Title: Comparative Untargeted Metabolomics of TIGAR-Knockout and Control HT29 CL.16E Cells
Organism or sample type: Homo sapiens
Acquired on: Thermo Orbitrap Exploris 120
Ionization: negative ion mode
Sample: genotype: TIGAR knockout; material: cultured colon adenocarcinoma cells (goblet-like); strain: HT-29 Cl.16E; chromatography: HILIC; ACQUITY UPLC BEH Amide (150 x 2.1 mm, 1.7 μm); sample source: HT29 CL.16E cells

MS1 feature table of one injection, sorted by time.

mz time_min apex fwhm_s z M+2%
815.6994 7.57 6.2e5 6 - -
524.8038 7.57 5.1e5 10 - -
603.7708 7.58 9.6e5 6 1 -
375.8667 7.58 5.0e6 2 - -
415.8574 7.58 4.9e6 4 1 6
269.9011 7.58 4.4e6 2 - -
309.8936 7.58 4.2e6 6 - -
187.9553 7.58 4.2e6 2 - -
481.8294 7.58 3.1e6 6 - -
252.9431 7.58 2.8e6 1 - -
318.9149 7.58 2.5e6 1 - -
358.9067 7.58 2.1e6 1 - -
521.8220 7.58 1.9e6 5 - -
424.8787 7.58 1.7e6 1 - -
431.8314 7.58 1.4e6 8 - -
391.8387 7.58 1.4e6 9 - -
212.9506 7.58 1.3e6 2 - -
374.8806 7.58 1.2e6 2 - -
497.8034 7.58 1.2e6 6 - -
537.7960 7.58 1.0e6 2 - -
325.8676 7.58 9.8e5 9 - -
203.9292 7.58 7.7e5 2 - -
627.7864 7.58 7.5e5 2 - -
90.9914 7.58 5.3e5 5 - -
733.7505 7.58 5.0e5 6 - -
243.9218 7.58 4.9e5 5 - -
709.7355 7.59 1.4e6 6 - -
856.6726 7.60 2.0e6 7 - -
575.7883 7.60 1.1e6 7 - -
689.7394 7.60 1.1e6 6 - -
790.7012 7.60 7.7e5 7 - -
596.7849 7.60 5.2e5 5 - -
522.8060 7.60 6.2e6 11 1 -
178.9340 7.60 3.7e6 4 - -
742.7217 7.60 9.8e5 5 1 -
469.8237 7.60 7.6e5 8 - -
649.7648 7.60 6.3e5 7 - -
418.8572 7.60 6.0e5 12 - -
458.8320 7.61 6.7e5 8 - -
630.7696 7.61 4.9e5 7 - -
